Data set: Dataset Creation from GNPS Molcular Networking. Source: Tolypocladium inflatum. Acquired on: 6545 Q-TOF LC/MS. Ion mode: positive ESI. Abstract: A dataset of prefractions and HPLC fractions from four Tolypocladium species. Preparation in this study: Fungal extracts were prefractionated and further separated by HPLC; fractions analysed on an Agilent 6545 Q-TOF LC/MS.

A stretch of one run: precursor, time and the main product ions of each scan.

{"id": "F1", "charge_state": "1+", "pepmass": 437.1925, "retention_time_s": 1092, "masses": [89.061, 111.115, 136.087, 224.076, 311.291, 358.193, 437.190], "heights": [3501, 3357, 613, 2319, 1504, 299, 10000]}

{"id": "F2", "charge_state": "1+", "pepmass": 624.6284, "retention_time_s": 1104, "masses": [88.076, 126.135, 311.298, 312.300, 340.361, 341.367, 342.369, 359.378], "heights": [523, 571, 8719, 1733, 10000, 2564, 458, 651]}

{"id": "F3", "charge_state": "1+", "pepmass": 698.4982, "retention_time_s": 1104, "masses": [119.087, 120.090, 135.081, 385.299, 519.372, 653.450, 654.452, 655.453, 698.506], "heights": [10000, 932, 312, 444, 439, 2500, 1498, 345, 925]}

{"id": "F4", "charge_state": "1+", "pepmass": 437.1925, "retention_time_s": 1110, "masses": [89.062, 225.239, 276.235, 302.244, 303.118, 394.374, 395.335, 437.198], "heights": [381, 139, 118, 97, 188, 55, 107, 10000]}

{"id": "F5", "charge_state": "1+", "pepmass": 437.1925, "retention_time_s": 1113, "masses": [101.114, 126.076, 135.080, 182.094, 203.179, 207.121, 239.148, 247.151, 295.905, 378.270, 386.317, 411.397, 437.197], "heights": [235, 300, 64, 133, 81, 103, 144, 287, 90, 102, 159, 148, 10000]}

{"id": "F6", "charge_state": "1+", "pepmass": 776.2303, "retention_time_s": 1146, "masses": [133.087, 167.054, 169.195, 221.085, 223.064, 224.065, 225.061, 281.051, 282.054, 283.056, 297.084, 298.087, 299.082, 341.021, 355.071, 356.069, 357.072, 371.103, 372.103, 373.101, 429.088, 430.090, 431.089, 445.123, 446.126, 447.121, 448.121, 503.110, 504.108, 519.143, 579.129], "heights": [820, 561, 305, 542, 1945, 754, 838, 3867, 799, 1250, 1860, 632, 522, 1224, 5591, 2159, 739, 10000, 5093, 2421, 1743, 2230, 1145, 2876, 841, 1423, 331, 2986, 450, 1030, 606]}

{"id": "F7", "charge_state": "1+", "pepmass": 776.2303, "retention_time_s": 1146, "masses": [73.047, 89.060, 100.119, 115.077, 147.066, 151.039, 208.032, 223.066, 224.066, 267.000, 267.999, 268.995, 281.053, 282.054, 283.050, 326.978, 341.018, 341.955, 342.023, 343.017, 344.016, 355.071, 356.072, 357.068, 358.070, 415.034, 429.091, 430.084, 431.091, 643.498, 659.312], "heights": [10000, 953, 468, 515, 1110, 542, 364, 3777, 373, 6216, 808, 1140, 6987, 1630, 1139, 404, 5684, 514, 2139, 1246, 797, 8438, 2401, 1729, 619, 749, 735, 545, 391, 602, 394]}

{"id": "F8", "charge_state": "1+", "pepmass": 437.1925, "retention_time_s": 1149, "masses": [57.071, 68.998, 70.065, 167.074, 222.114, 257.215], "heights": [547, 1611, 10000, 2739, 6714, 4387]}

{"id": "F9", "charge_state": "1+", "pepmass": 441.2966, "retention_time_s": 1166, "masses": [73.027, 89.062, 119.086, 123.042, 165.130, 171.004, 172.006, 184.186, 205.105, 205.125, 235.879, 313.355, 315.157, 325.287, 355.072, 441.301], "heights": [1221, 1901, 307, 1790, 2947, 668, 1615, 1246, 1698, 197, 1677, 181, 878, 836, 959, 10000]}

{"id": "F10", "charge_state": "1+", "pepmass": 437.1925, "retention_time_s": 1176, "masses": [55.078, 57.069, 64.977, 81.070, 86.097, 135.080, 236.148, 260.123], "heights": [521, 2094, 4971, 10000, 5215, 2203, 2125, 681]}

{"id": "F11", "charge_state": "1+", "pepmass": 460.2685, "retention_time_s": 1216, "masses": [57.033, 81.032, 91.038, 107.086, 119.085, 120.088, 129.053, 133.063, 135.079, 148.068, 415.210], "heights": [433, 468, 518, 318, 10000, 1167, 421, 798, 2047, 401, 1000]}

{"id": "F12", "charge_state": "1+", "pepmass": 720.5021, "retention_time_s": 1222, "masses": [59.048, 115.110, 291.727, 362.262, 372.110, 397.277, 423.275, 441.300, 463.368, 500.289, 586.760, 620.468, 628.480, 632.387, 635.406, 659.526, 663.198, 674.495, 674.526, 675.498, 676.510, 687.293, 705.887, 706.148, 720.501], "heights": [214, 250, 623, 186, 71, 197, 163, 194, 103, 182, 63, 117, 196, 218, 338, 106, 77, 1343, 505, 308, 110, 155, 119, 53, 10000]}

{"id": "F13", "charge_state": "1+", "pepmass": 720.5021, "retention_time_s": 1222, "masses": [59.048, 87.044, 280.234, 294.274, 302.244, 323.258, 327.194, 351.197, 390.196, 505.321, 582.483, 606.509, 607.510, 628.493, 629.495, 630.483, 631.496, 674.493, 675.499, 676.166, 676.479, 707.368, 720.497], "heights": [1807, 1853, 671, 1445, 1570, 330, 938, 448, 1063, 692, 714, 1704, 346, 10000, 6318, 526, 439, 7236, 3945, 437, 540, 345, 3408]}

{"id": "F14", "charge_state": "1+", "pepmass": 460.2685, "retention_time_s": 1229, "masses": [69.033, 100.112, 111.043, 119.085, 120.089, 121.100, 129.053, 135.079, 147.065, 281.136, 282.139, 377.171, 403.236, 415.208], "heights": [531, 363, 407, 10000, 739, 595, 593, 2288, 591, 1215, 421, 364, 396, 1074]}

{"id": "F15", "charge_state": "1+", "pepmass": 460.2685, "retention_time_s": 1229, "masses": [61.027, 69.033, 72.042, 86.032, 107.085, 119.085, 120.088, 129.053, 135.080, 145.100, 311.294], "heights": [527, 579, 457, 488, 1236, 10000, 1248, 326, 3113, 432, 301]}

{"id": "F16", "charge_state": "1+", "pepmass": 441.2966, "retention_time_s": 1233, "masses": [89.058, 101.095, 113.131, 119.083, 133.083, 171.007, 236.126, 269.092, 315.156, 315.205, 341.014, 346.205, 359.120, 369.127, 387.121, 388.119, 413.127, 441.295], "heights": [1210, 1066, 496, 571, 318, 180, 362, 953, 1613, 52, 616, 81, 633, 617, 1318, 285, 435, 10000]}

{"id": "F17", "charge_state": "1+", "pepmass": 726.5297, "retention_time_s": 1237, "masses": [119.085, 120.088, 129.054, 413.327, 547.394, 681.471, 682.474, 683.478, 726.530], "heights": [10000, 830, 326, 461, 331, 3462, 2380, 468, 1432]}

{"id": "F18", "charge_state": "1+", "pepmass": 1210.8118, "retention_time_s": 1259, "masses": [57.069, 74.096, 123.080, 217.120, 259.168, 260.171, 617.262, 693.365, 840.398, 895.466, 897.584, 1007.576, 1008.584, 1009.588, 1063.650, 1064.657, 1065.646, 1066.659, 1119.710, 1121.717, 1175.770, 1176.756, 1177.782, 1192.980, 1210.809], "heights": [335, 342, 329, 440, 10000, 1833, 393, 322, 340, 725, 403, 538, 589, 483, 714, 569, 383, 526, 1011, 469, 606, 714, 368, 368, 5376]}

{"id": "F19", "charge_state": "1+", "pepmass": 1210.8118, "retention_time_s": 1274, "masses": [123.080, 237.105, 259.169, 261.176, 280.235, 471.239, 599.504, 781.741, 785.799, 787.475, 859.538, 897.817, 913.458, 915.781, 969.536, 970.936, 1025.605, 1026.585, 1027.599, 1081.661, 1082.658, 1083.685, 1108.790, 1119.699, 1137.742, 1152.005, 1210.809], "heights": [820, 808, 662, 902, 284, 1676, 490, 159, 742, 221, 396, 104, 1063, 264, 972, 242, 872, 475, 821, 129, 718, 278, 760, 382, 86, 548, 10000]}

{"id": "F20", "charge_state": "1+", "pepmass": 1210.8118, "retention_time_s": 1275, "masses": [85.029, 113.058, 123.080, 124.048, 179.104, 180.107, 219.173, 221.117, 222.120, 235.130, 309.125, 325.160, 415.172, 471.236, 543.295, 564.221, 603.543, 619.284, 668.561, 691.348, 692.349, 693.353, 730.655, 747.407, 748.390, 749.421, 776.368, 788.469, 803.461, 839.394, 840.389, 857.412, 859.519, 860.525, 865.834, 895.453], "heights": [10000, 2661, 856, 791, 1980, 1564, 7490, 9658, 946, 1155, 1022, 1971, 1710, 1135, 995, 944, 787, 1250, 1021, 1599, 3433, 1078, 1566, 4224, 963, 936, 1040, 864, 1242, 1853, 1785, 1354, 1362, 1256, 816, 921]}

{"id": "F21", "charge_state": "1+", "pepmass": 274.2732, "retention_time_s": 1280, "masses": [55.056, 57.068, 71.084, 85.102, 88.075, 105.068, 106.084, 121.030, 135.118, 149.023, 232.105, 233.112, 235.153, 256.262, 262.046, 274.273], "heights": [539, 3015, 5659, 972, 6406, 4570, 8413, 4011, 2200, 4038, 944, 3652, 1433, 1713, 916, 10000]}

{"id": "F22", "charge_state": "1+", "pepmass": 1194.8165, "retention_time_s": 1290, "masses": [259.167, 261.180, 371.099, 461.246, 534.475, 563.224, 564.230, 599.502, 619.291, 620.292, 675.298, 675.350, 676.352, 729.287, 730.283, 731.416, 732.420, 785.342, 786.347, 787.473, 841.408, 842.418, 843.533, 843.562, 897.475, 898.481, 953.543, 954.534, 1080.088, 1109.913, 1123.990, 1133.187, 1194.817], "heights": [262, 112, 143, 84, 77, 302, 186, 110, 345, 111, 79, 110, 260, 633, 181, 459, 114, 80, 144, 120, 598, 90, 199, 176, 586, 380, 210, 222, 324, 112, 78, 145, 10000]}

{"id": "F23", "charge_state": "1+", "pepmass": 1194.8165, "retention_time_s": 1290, "masses": [57.071, 123.041, 137.092, 217.083, 219.172, 259.168, 260.171, 471.244, 563.228, 564.230, 619.288, 619.345, 620.288, 675.349, 676.353, 677.350, 729.289, 730.293, 731.294, 731.418, 732.416, 733.417, 785.350, 786.356, 787.361, 787.474, 788.482, 841.413, 842.415, 843.537, 844.425, 844.545, 897.475, 898.481, 899.601, 1194.815], "heights": [446, 497, 387, 484, 1179, 1111, 740, 439, 8359, 2421, 5063, 486, 1105, 5581, 1907, 391, 10000, 4927, 1560, 6069, 2798, 1038, 4910, 3257, 1721, 1458, 570, 1548, 1421, 1389, 433, 864, 1699, 982, 746, 1360]}

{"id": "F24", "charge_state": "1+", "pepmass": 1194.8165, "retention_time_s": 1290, "masses": [83.049, 149.059, 150.062, 153.124, 205.121, 206.125, 219.173, 220.176, 249.114, 260.170, 415.173, 416.178, 471.238, 472.242, 563.226, 564.230, 565.237, 619.288, 620.293, 675.349, 676.354, 677.356, 711.281, 712.282, 729.283, 731.412, 732.416, 733.426, 767.350, 785.355, 787.477, 788.482, 843.537, 844.541, 899.602, 900.608], "heights": [583, 318, 347, 346, 454, 528, 6021, 508, 316, 597, 1188, 649, 737, 407, 10000, 3674, 883, 3088, 1619, 4534, 1877, 1089, 463, 367, 681, 4905, 2815, 839, 592, 381, 2083, 1122, 769, 571, 1512, 610]}

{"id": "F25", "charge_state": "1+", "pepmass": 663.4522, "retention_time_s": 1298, "masses": [101.060, 240.228, 300.873, 383.137, 405.212, 436.278, 491.366, 495.265, 496.270, 551.326, 552.248, 552.335, 553.327, 584.293, 601.481, 607.315, 607.387, 607.838, 608.394, 608.567, 609.399, 610.342, 610.408, 617.478, 618.491, 621.468, 663.450], "heights": [1674, 3374, 425, 1010, 895, 1556, 648, 5454, 1300, 10000, 310, 1539, 1110, 815, 306, 585, 9731, 547, 7295, 2495, 1587, 401, 1037, 841, 1495, 919, 7495]}

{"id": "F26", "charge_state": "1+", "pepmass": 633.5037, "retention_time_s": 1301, "masses": [109.100, 133.100, 234.110, 283.263, 291.170, 337.023, 377.262, 393.085, 590.514, 633.500], "heights": [5649, 4187, 9131, 3105, 4299, 3223, 4138, 3833, 2324, 10000]}

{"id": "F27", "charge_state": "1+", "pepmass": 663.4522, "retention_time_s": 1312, "masses": [73.029, 138.027, 138.064, 195.206, 277.211, 377.201, 382.367, 397.201, 494.314, 495.266, 496.835, 497.277, 509.416, 516.364, 551.327, 552.336, 603.348, 605.732, 607.387, 608.391, 609.393, 630.581, 647.434, 649.509, 663.451], "heights": [2234, 768, 2218, 1801, 482, 1659, 483, 384, 915, 1042, 251, 770, 959, 254, 4358, 3047, 496, 289, 7905, 1724, 880, 449, 556, 395, 10000]}

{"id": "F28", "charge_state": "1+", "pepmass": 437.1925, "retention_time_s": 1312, "masses": [81.068, 89.058, 211.188, 229.080, 299.266, 437.189], "heights": [7505, 4021, 4409, 3396, 2026, 10000]}

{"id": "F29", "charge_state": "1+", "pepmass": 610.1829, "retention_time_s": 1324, "masses": [73.047, 74.049, 147.065, 148.067, 149.043, 208.033, 221.083, 222.082, 266.999, 267.997, 268.997, 281.051, 282.052, 283.261, 293.135, 326.964, 328.962, 339.041, 355.068, 356.070, 357.066, 400.985], "heights": [10000, 997, 3120, 551, 421, 648, 2778, 929, 2488, 793, 533, 2125, 741, 429, 389, 533, 461, 433, 1016, 701, 673, 1074]}

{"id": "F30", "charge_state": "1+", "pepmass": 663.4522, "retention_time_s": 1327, "masses": [161.131, 178.113, 251.045, 327.081, 439.194, 440.199, 495.263, 496.268, 551.330, 552.331, 552.576, 552.992, 568.105, 607.391, 607.615, 607.996, 608.391, 609.400, 610.703, 647.434, 647.578, 663.446], "heights": [612, 1296, 589, 1042, 568, 337, 1798, 1687, 3547, 848, 308, 645, 623, 9678, 658, 448, 10000, 2297, 301, 1136, 484, 7476]}

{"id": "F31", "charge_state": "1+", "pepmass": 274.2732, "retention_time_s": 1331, "masses": [59.048, 62.059, 109.063, 114.090, 149.024, 149.130, 150.099, 161.096, 170.073, 172.087, 174.130, 177.050, 193.113, 256.260, 274.272], "heights": [2810, 2859, 1124, 2468, 4670, 1453, 333, 3379, 315, 1028, 494, 1008, 3157, 2014, 10000]}

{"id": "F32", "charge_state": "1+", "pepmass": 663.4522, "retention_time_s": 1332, "masses": [57.070, 59.048, 69.044, 191.103, 327.072, 383.139, 383.913, 439.202, 440.212, 441.208, 495.264, 495.680, 496.267, 497.270, 551.323, 552.333, 553.331, 619.266], "heights": [1772, 317, 326, 839, 452, 3005, 327, 5605, 811, 1495, 10000, 399, 4275, 895, 2771, 567, 353, 434]}

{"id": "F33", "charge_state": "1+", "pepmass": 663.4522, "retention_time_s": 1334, "masses": [57.069, 58.072, 97.066, 98.919, 109.098, 119.084, 189.161, 249.167, 311.293, 327.077, 383.138, 439.202, 440.202, 461.306, 495.264, 496.270, 497.276, 551.324, 552.332, 591.329], "heights": [2993, 967, 1211, 398, 609, 688, 711, 494, 374, 505, 2268, 9604, 732, 828, 10000, 4878, 650, 2311, 1702, 931]}

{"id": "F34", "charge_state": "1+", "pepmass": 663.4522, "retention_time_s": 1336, "masses": [57.070, 83.084, 119.084, 137.057, 159.114, 289.193, 327.075, 327.106, 383.142, 384.140, 439.200, 440.206, 495.265, 496.268, 497.272, 551.328, 552.329, 618.241, 646.536], "heights": [5537, 894, 1488, 627, 640, 473, 1958, 444, 2047, 657, 8589, 2795, 10000, 4641, 513, 1824, 1708, 844, 574]}

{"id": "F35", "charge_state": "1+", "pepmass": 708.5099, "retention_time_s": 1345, "masses": [278.218, 407.335, 495.266, 551.330, 552.331, 607.316, 607.390, 608.393, 609.394, 663.452, 664.457, 665.460, 666.461, 708.508], "heights": [383, 350, 681, 867, 928, 408, 3647, 2147, 445, 10000, 5796, 866, 459, 1080]}

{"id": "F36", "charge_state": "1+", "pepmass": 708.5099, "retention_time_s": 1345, "masses": [57.070, 58.074, 111.119, 174.140, 229.075, 251.048, 327.077, 328.080, 383.139, 384.144, 385.142, 439.203, 440.204, 441.207, 494.032, 495.264, 496.268, 497.267, 519.995], "heights": [9355, 330, 437, 1543, 344, 1284, 5581, 1750, 10000, 4956, 690, 9854, 4504, 611, 672, 5835, 3162, 1096, 384]}

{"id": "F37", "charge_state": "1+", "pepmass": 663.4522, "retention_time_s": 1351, "masses": [57.070, 327.078, 383.140, 384.144, 439.202, 440.206, 495.265, 496.268, 497.270, 551.326, 552.329, 553.329], "heights": [1469, 828, 2318, 602, 4255, 1891, 10000, 3398, 627, 1165, 512, 311]}

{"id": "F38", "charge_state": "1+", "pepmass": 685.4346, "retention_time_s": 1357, "masses": [71.085, 81.041, 83.085, 97.102, 109.100, 137.131, 191.071, 251.166, 308.266, 320.942, 405.352, 441.319, 642.679, 685.432], "heights": [970, 793, 96, 911, 680, 1046, 683, 1288, 908, 115, 446, 325, 148, 10000]}

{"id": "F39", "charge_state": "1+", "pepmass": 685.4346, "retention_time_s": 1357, "masses": [57.069, 67.053, 70.073, 71.085, 83.083, 84.084, 465.712, 685.432], "heights": [10000, 5146, 743, 3657, 5503, 2876, 377, 6279]}

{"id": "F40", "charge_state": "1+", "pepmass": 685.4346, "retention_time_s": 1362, "masses": [89.057, 98.104, 109.101, 151.144, 169.192, 177.111, 197.195, 237.145, 431.424, 523.469, 537.483, 611.630, 620.385, 685.432], "heights": [945, 459, 774, 408, 1243, 1409, 368, 673, 182, 87, 902, 529, 536, 10000]}
